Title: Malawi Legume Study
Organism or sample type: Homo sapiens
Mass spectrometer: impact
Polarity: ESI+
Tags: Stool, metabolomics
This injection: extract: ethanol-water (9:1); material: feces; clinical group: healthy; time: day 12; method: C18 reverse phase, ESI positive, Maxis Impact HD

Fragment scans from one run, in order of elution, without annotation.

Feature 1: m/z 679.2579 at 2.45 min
70-100%: 365.1353
30-70%: 337.1004, 366.1413
10-30%: 246.9312, 277.0981, 387.8871, 426.4361
0-10%: 129.0832, 188.0706, 338.1218, 339.1112, 346.0135, 364.6975, 365.1746, 385.9703, 415.5000, 423.1381, 482.1059, 551.4848, 564.1104, 607.0198, 622.0180

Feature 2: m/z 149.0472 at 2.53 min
70-100%: 105.0331
10-30%: 77.0370, 88.9543, 106.0355, 130.0504, 130.0830, 139.0242

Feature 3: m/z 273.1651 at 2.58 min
70-100%: 273.1647
10-30%: 86.0967, 219.1599, 242.7970, 254.9915
0-10%: 86.9649, 105.0273, 109.0658, 124.0859, 135.0456, 168.0348, 191.1023, 211.1469, 226.9902, 228.0251, 230.1444, 248.0688, 256.9646, 259.0766, 271.2383

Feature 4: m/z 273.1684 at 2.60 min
70-100%: 231.0422
30-70%: 119.0664, 134.9777, 135.0971, 155.1104, 186.0019, 192.9495, 201.0087, 230.1386, 246.9178, 249.0033, 251.0014, 252.0396
10-30%: 163.1063, 169.1378, 220.8969, 254.2455

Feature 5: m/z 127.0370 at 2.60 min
70-100%: 127.0391
30-70%: 84.9574
0-10%: 79.0180, 102.9681, 108.0441, 122.0246

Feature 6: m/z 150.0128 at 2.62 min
70-100%: 105.0342, 150.0119
30-70%: 122.0193
10-30%: 81.0280, 106.0376, 107.0666, 121.0597
0-10%: 106.0232

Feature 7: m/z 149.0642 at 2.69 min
70-100%: 105.0321
10-30%: 99.0032, 106.0305, 132.0067
0-10%: 110.9735

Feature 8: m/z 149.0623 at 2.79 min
70-100%: 149.0595
30-70%: 105.0329
0-10%: 105.0083, 126.9739, 129.0224, 130.9979

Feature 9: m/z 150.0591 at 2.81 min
70-100%: 105.0331
30-70%: 150.0597
10-30%: 84.9595, 99.0009, 108.0543, 122.0188, 132.1039, 138.0020, 145.9041
0-10%: 126.9877

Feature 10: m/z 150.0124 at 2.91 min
70-100%: 105.0344
10-30%: 95.0465
0-10%: 87.0456, 90.9755, 106.0877, 108.9569, 131.0954, 137.0234, 146.0308

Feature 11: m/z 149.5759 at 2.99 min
70-100%: 105.0341
30-70%: 106.0361, 122.0158
10-30%: 132.0018, 145.0780, 146.0386

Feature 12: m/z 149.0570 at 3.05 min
70-100%: 149.0596
10-30%: 105.0346
0-10%: 77.0403, 95.0445, 121.1006, 122.0173, 126.0484, 130.0830, 132.0056

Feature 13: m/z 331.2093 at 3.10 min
70-100%: 149.0590, 331.2083
0-10%: 105.0345, 150.0648, 247.1091, 329.1918

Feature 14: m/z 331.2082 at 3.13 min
70-100%: 149.0589, 331.2086
0-10%: 105.0311, 150.0601, 329.1550, 329.1902

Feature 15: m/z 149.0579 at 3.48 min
70-100%: 149.0600
30-70%: 105.0333
0-10%: 86.0592, 125.0265, 132.9706

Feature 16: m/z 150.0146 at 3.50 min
70-100%: 105.0343
30-70%: 150.0149
10-30%: 93.0702, 108.9593, 128.0196, 136.9920

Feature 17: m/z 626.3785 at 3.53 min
70-100%: 623.0344
10-30%: 624.0306
0-10%: 89.0619, 102.0666, 243.9408, 246.9220, 248.9794, 265.1706, 267.9453, 270.9261, 285.9549, 288.9295, 289.9512, 337.0822, 351.9518, 352.9352, 393.7404, 414.9770, 540.0108, 541.0024, 622.0327, 622.9405

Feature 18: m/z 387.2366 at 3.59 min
70-100%: 387.2342
10-30%: 134.0058, 134.0571, 195.9709, 260.1104, 281.1627, 325.1392, 353.2573, 368.2510
0-10%: 93.0713, 105.0339, 149.0629, 150.0634, 151.0359, 157.0922, 166.0814, 179.0850, 207.0295, 268.9737, 285.0143, 299.0645, 370.6960

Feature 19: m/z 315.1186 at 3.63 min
70-100%: 149.0594
10-30%: 105.0332, 150.0615

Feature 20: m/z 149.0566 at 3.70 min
70-100%: 149.0584
10-30%: 105.0337
0-10%: 88.0214, 107.0404, 122.0233, 131.0880

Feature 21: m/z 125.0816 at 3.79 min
70-100%: 84.9583, 125.0835
10-30%: 83.0629

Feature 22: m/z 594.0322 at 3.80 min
70-100%: 343.1637
30-70%: 591.3210
10-30%: 344.1677, 592.3239
0-10%: 133.0833, 164.0680, 168.1039, 177.1125, 211.1194, 269.1255, 283.1397, 337.1051, 345.1759, 466.2326

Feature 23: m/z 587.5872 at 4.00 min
70-100%: 343.1653
10-30%: 89.0589, 133.0840, 168.1061, 177.1085, 221.1378, 344.1671
0-10%: 80.0573, 87.0443, 102.0676, 133.1125, 161.1161, 199.1330, 225.1412, 229.0415, 267.1150, 287.1665, 337.1104, 346.1956, 425.2416, 467.2603, 585.3529

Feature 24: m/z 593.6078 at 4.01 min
70-100%: 343.1660
30-70%: 344.1689, 591.3196
10-30%: 89.0584, 102.0638, 133.0861, 177.1095
0-10%: 87.0455, 124.0706, 144.0718, 164.0710, 166.0820, 211.1270, 221.1315, 243.2487, 267.0439, 337.1051, 346.2133, 465.2188, 466.2374, 516.5176, 570.3271

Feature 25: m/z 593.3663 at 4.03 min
70-100%: 343.1641
30-70%: 591.3155
10-30%: 89.0581, 133.0857, 177.1094, 344.1714
0-10%: 105.9533, 124.0803, 146.0962, 147.0803, 155.0994, 166.0865, 176.9374, 190.1154, 193.1226, 243.1527, 299.1351, 327.1889, 334.9658, 436.0599, 466.2242, 467.2367

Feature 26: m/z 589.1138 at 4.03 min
70-100%: 343.1667
10-30%: 133.0861, 344.1683
0-10%: 89.0629, 102.0675, 124.0816, 155.1001, 160.9969, 168.1032, 177.1142, 183.0699, 210.0992, 210.1212, 211.1222, 249.2168, 343.2433, 346.1870, 348.2043, 454.4640, 462.2261, 464.2116, 486.2741

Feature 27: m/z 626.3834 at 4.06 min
70-100%: 623.0328
30-70%: 624.0366
10-30%: 89.0592, 124.0815, 133.0873, 177.1136, 541.0145, 622.0323
0-10%: 144.0785, 146.0945, 155.0959, 166.0818, 199.1288, 212.9164, 245.9332, 265.1624, 349.9763, 393.9641, 397.2434, 458.9797, 478.9829, 559.9879

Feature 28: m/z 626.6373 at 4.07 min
70-100%: 623.0352
30-70%: 624.0275
10-30%: 133.0885, 245.9313, 541.0049
0-10%: 87.0444, 89.0516, 155.1052, 177.1144, 186.1360, 204.9700, 212.9223, 243.9447, 246.0092, 274.9294, 337.1005, 349.9624, 351.9581, 392.9719, 414.9770, 610.8434, 622.0248

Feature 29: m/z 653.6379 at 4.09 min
70-100%: 337.1054
10-30%: 89.0601, 133.0850, 338.1116
0-10%: 80.0549, 117.0886, 124.0793, 146.0930, 168.1058, 177.1113, 199.1240, 221.1368, 232.1311, 265.1693, 339.1106

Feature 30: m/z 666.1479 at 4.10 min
70-100%: 89.0601, 133.0853
30-70%: 124.0797, 177.1126
10-30%: 87.0460, 102.0677, 146.0920, 166.0859, 188.1046, 193.1054, 199.1314, 221.1422, 243.1551, 265.1668, 273.9414, 287.1287, 397.2414
0-10%: 137.0706, 138.1116, 168.1095, 221.1230, 333.1366

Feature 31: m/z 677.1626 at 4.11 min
70-100%: 133.0849, 365.1375
30-70%: 89.0595, 177.1123, 221.1374, 337.1061
10-30%: 87.0452, 102.0665, 124.0812, 134.0887, 155.0991, 161.1202, 166.0923, 168.1048, 190.1214, 199.1199, 215.1336, 280.1878, 366.1421, 367.1353, 469.2820, 671.9006

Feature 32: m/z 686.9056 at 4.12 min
70-100%: 133.0859
30-70%: 80.0546, 89.0587, 155.0992, 177.1140
10-30%: 87.0425, 102.0667, 117.0886, 131.0742, 146.0950, 166.0909, 168.1071, 191.1234, 195.1250, 199.1279, 219.1134, 221.1403, 257.8224, 265.1594, 266.1550, 342.1782, 613.3384

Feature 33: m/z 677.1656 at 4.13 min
70-100%: 365.1356
30-70%: 89.0598, 133.0857, 177.1097, 337.1037
10-30%: 124.0797, 146.0926, 155.0975, 169.1119, 199.1270, 244.1366, 246.0779, 338.1114, 366.1416, 371.0894, 408.2750, 415.9541, 431.0972, 436.0703, 479.2030, 581.7269, 668.5817

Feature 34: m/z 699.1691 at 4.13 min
70-100%: 89.0588, 133.0848
30-70%: 102.0687, 134.0875, 177.1115, 199.1245, 221.1406
10-30%: 117.0894, 124.0801, 144.0770, 155.0981, 166.0852, 168.1108, 210.1165, 232.9659, 243.1520, 265.1625, 271.8368, 298.1758, 301.8444, 406.9956, 671.9576

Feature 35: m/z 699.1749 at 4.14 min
70-100%: 89.0590, 133.0843, 177.1096
30-70%: 155.0964, 221.1367, 243.1482
10-30%: 80.0548, 102.0674, 117.0910, 124.0800, 144.0771, 146.0926, 161.1189, 168.1049, 199.1246, 212.1334, 219.1168, 276.1518, 285.8521, 309.1913, 397.2477, 421.2405

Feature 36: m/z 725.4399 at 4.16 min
70-100%: 133.0841
30-70%: 89.0589, 124.0774, 177.1146, 208.0992
10-30%: 117.0902, 190.1174, 199.1306, 219.1230, 232.1358, 254.1482, 265.1635, 287.1791, 291.1579, 296.1806, 308.1855, 331.1626, 400.2544, 409.1638, 515.3202
0-10%: 124.0506, 276.1534

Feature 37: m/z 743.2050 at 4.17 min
70-100%: 89.0594, 133.0851, 177.1113
30-70%: 102.0686, 221.1372, 243.1478, 265.1655
10-30%: 80.0538, 134.0905, 144.0788, 155.1003, 168.1044, 175.0982, 188.1075, 190.1202, 199.1243, 264.1510, 287.1802, 300.1946, 437.2350, 740.9553, 741.6885

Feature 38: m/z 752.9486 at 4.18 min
70-100%: 89.0595, 133.0856
30-70%: 124.0802, 177.1115, 199.1239
10-30%: 102.0659, 117.0890, 134.0897, 144.0762, 146.0950, 155.0663, 155.1003, 159.1029, 199.0916, 221.1400, 234.1433, 235.7919, 265.1677, 287.1515, 441.2681, 748.4230, 749.1999

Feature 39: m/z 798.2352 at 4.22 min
70-100%: 133.0857, 177.1128
30-70%: 89.0593, 102.0660, 221.1393
10-30%: 87.0422, 117.0921, 124.0803, 146.0732, 146.0940, 190.1177, 199.1252, 200.1263, 212.1330, 221.1130, 243.1529, 265.1685, 324.2075, 795.4596, 795.7166
0-10%: 178.1207, 794.7338

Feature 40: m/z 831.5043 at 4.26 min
70-100%: 133.0862, 177.1112
30-70%: 89.0583, 146.0950, 221.1400, 265.1592
10-30%: 87.0468, 117.0893, 124.0808, 131.0693, 155.0992, 161.1120, 177.0920, 223.1519, 243.1474, 262.7945, 266.1770, 518.8885, 562.9934, 595.8651, 829.0108, 829.7250

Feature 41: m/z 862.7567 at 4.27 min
70-100%: 89.0590, 133.0822
30-70%: 177.1115
10-30%: 80.0542, 87.0406, 124.0793, 134.0886, 146.0907, 155.0977, 168.1088, 175.0951, 178.1108, 188.1038, 201.1116, 221.1370, 243.1515, 263.1356, 265.1565, 283.1731, 287.1801, 307.1749, 309.1938

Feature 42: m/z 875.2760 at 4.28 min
70-100%: 133.0848
30-70%: 87.0447, 89.0575, 177.1142, 265.1638
10-30%: 75.9014, 117.0828, 124.0794, 144.0739, 146.0926, 155.0988, 168.1102, 175.0968, 189.0442, 199.1234, 221.1430, 353.2156, 560.8533, 872.7703, 873.0201, 873.1483
0-10%: 254.1407

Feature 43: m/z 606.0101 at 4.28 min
70-100%: 89.0590, 133.0851
30-70%: 144.0763, 166.0877, 177.1118, 188.1016, 210.1144
10-30%: 102.0673, 124.0803, 134.0884, 146.0931, 221.1354, 232.1289, 251.0782, 254.1398
0-10%: 80.0547, 87.0418, 155.0997, 199.1227, 207.0525, 243.1445, 375.1971

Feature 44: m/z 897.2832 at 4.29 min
70-100%: 133.0855
30-70%: 87.0417, 89.0581, 177.1121
10-30%: 80.0555, 117.0908, 124.0792, 144.0746, 146.0917, 155.0972, 168.1062, 175.0911, 190.1209, 199.1218, 212.1285, 221.1318, 243.1270, 243.1506, 265.1622, 278.1822, 736.4210, 894.7804

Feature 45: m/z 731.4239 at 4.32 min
70-100%: 133.0835
30-70%: 89.0568, 146.0904, 177.1073
10-30%: 80.0529, 87.0418, 102.0648, 117.0882, 124.0790, 144.0743, 168.1007, 188.1017, 190.1161, 199.1215, 221.1305, 265.1581, 729.2070
0-10%: 115.0734, 134.0858, 210.1094, 219.1165, 243.1426

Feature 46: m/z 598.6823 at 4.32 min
70-100%: 89.0569, 133.0822, 177.1074
30-70%: 102.0658, 124.0778, 146.0912
10-30%: 80.0515, 87.0412, 113.0578, 131.0641, 144.0721, 166.0857, 168.1043, 175.0916, 188.0966, 190.1142, 199.1233, 210.1129, 221.1330, 232.1254, 243.1425
0-10%: 134.0872

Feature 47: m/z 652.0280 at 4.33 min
70-100%: 89.0573, 133.0825, 177.1077, 337.0974
30-70%: 144.0737, 166.0866, 188.1001
10-30%: 87.0402, 102.0656, 117.0869, 124.0775, 168.1045, 199.1196, 210.1123, 221.1329, 232.1242, 235.7870, 243.1476, 254.1370, 276.1523, 338.1015, 650.1853

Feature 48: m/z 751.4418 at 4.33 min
70-100%: 89.0571, 133.0821
30-70%: 177.1084, 221.1316
10-30%: 80.0518, 87.0418, 102.0645, 117.0881, 124.0782, 146.0894, 155.0961, 168.1048, 190.1127, 199.1212, 243.1467, 265.1575
0-10%: 161.1151, 166.0856, 188.1021, 254.1392, 287.1659, 309.1753

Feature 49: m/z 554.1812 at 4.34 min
70-100%: 89.0571, 133.0819
30-70%: 102.0644, 124.0777, 146.0898, 177.1073
10-30%: 80.0525, 87.0416, 131.0656, 144.0735, 155.0942, 166.0865, 168.1027, 199.1200, 210.1099, 221.1335
0-10%: 164.0989, 175.0909, 188.0979, 190.1164, 232.1233, 265.1569

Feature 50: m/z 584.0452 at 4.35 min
70-100%: 89.0577, 133.0820
30-70%: 124.0776, 144.0754, 166.0854, 177.1071, 188.0995, 210.1121
10-30%: 80.0539, 87.0422, 102.0646, 146.0892, 155.0948, 168.1016, 175.0886, 221.1283, 243.1423, 254.1330, 265.1417, 276.1483, 309.1696
0-10%: 323.8398

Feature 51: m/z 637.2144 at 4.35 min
70-100%: 89.0577, 133.0830
30-70%: 102.0652, 124.0783, 146.0897, 177.1094
10-30%: 80.0529, 87.0413, 155.0964, 166.0863, 168.1041, 190.1145, 199.1204, 221.1331, 243.1444
0-10%: 107.0679, 117.0868, 131.0676, 188.0986, 210.1124, 254.1380, 265.1573

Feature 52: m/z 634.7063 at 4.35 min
70-100%: 89.0572, 133.0830
30-70%: 102.0661, 124.0781, 146.0902, 177.1093
10-30%: 80.0527, 87.0413, 134.0875, 155.0952, 166.0874, 168.1043, 199.1202, 221.1334
0-10%: 90.0614, 117.0882, 188.0988, 190.1157, 212.1298, 243.1470, 265.1605, 309.1768

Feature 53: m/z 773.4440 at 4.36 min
70-100%: 133.0823
30-70%: 89.0577, 117.0888, 177.1083, 221.1295
10-30%: 80.0529, 87.0414, 102.0641, 146.0893, 155.0954, 161.1135, 166.0875, 168.1036, 190.1173, 199.1195, 219.1145, 232.1196, 243.1460, 265.1564, 309.1777
0-10%: 107.0654, 209.1089

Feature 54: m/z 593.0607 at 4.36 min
70-100%: 133.0829
30-70%: 89.0573, 124.0776, 166.0861, 177.1092
10-30%: 80.0536, 87.0420, 102.0648, 144.0735, 146.0917, 155.0966, 168.1044, 188.1001, 199.1221, 210.1106, 221.1305, 232.1236, 254.1370, 265.1595, 343.1576, 591.3060
0-10%: 117.0886

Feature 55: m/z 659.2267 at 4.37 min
70-100%: 89.0576, 133.0825
30-70%: 102.0655, 124.0780, 146.0915, 177.1091
10-30%: 80.0526, 87.0416, 117.0881, 131.0684, 144.0733, 155.0960, 166.0864, 168.1041, 190.1161, 199.1193, 210.1119, 221.1372, 265.1611
0-10%: 134.0852, 243.1458, 309.1836

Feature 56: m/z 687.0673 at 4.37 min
70-100%: 133.0836
30-70%: 89.0581, 102.0664, 144.0748, 177.1102, 221.1340
10-30%: 80.0527, 87.0414, 124.0797, 131.0671, 146.0907, 155.0953, 168.1030, 188.1023, 190.1142, 199.1213, 232.1266, 243.1471, 265.1595, 283.1673, 298.1638, 685.0558

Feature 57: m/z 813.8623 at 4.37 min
70-100%: 89.0570, 133.0828, 177.1091
30-70%: 117.0886, 146.0918, 221.1327
10-30%: 80.0539, 87.0415, 102.0657, 124.0802, 144.0729, 155.0980, 168.1060, 190.1149, 199.1217, 210.1104, 236.1342, 243.1446, 564.5365, 669.5734, 801.2908, 810.4839

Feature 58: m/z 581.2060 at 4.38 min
70-100%: 89.0579, 133.0828
30-70%: 80.0526, 177.1093
10-30%: 87.0416, 102.0658, 124.0791, 146.0905, 155.0941, 166.0861, 168.1039, 190.1153, 199.1237, 221.1338, 265.1624
0-10%: 111.0715, 131.0674, 144.0741, 178.1113, 188.1022, 210.1123, 243.1488

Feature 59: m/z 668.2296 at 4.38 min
70-100%: 89.0571, 133.0833
30-70%: 177.1088
10-30%: 80.0538, 87.0422, 102.0659, 117.0895, 124.0774, 144.0748, 146.0921, 155.0966, 166.0856, 168.1045, 190.1199, 199.1231, 221.1342, 243.1443
0-10%: 111.0699, 131.0698, 175.0937, 265.1588, 309.1804

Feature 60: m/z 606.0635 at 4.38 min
70-100%: 89.0577, 133.0844, 177.1092
30-70%: 124.0777, 221.1347
10-30%: 80.0529, 87.0431, 102.0654, 144.0748, 146.0902, 155.0968, 166.0865, 168.1037, 188.1024, 199.1200, 210.1113, 232.1245, 243.1494
0-10%: 131.0701, 175.0935, 254.1371, 309.1843

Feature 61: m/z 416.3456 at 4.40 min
70-100%: 416.3447
10-30%: 149.0543, 162.1320, 273.2103, 295.1394, 366.9154, 398.3351
0-10%: 149.0995, 149.1297, 161.1337, 166.0856, 219.0919, 255.1879, 271.2086, 289.1327, 325.1255, 332.1828, 335.1532, 359.9151, 374.1324, 388.8260, 399.3435

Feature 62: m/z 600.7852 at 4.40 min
70-100%: 89.0580, 133.0836
30-70%: 102.0657, 124.0774, 146.0907, 177.1096
10-30%: 80.0523, 87.0422, 117.0877, 155.0972, 166.0863, 168.1051, 199.1213, 210.1137, 221.1337
0-10%: 144.0743, 178.1120, 188.1031, 190.1212, 232.1223, 243.1500, 265.1526

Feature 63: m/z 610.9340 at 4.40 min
70-100%: 89.0573, 133.0833
30-70%: 124.0780, 146.0906, 177.1080
10-30%: 80.0536, 87.0422, 102.0663, 117.0894, 155.0977, 166.0854, 168.1050, 188.1018, 199.1228, 210.1149, 221.1379, 243.1457
0-10%: 131.0706, 134.0860, 144.0768, 190.1188, 298.1653
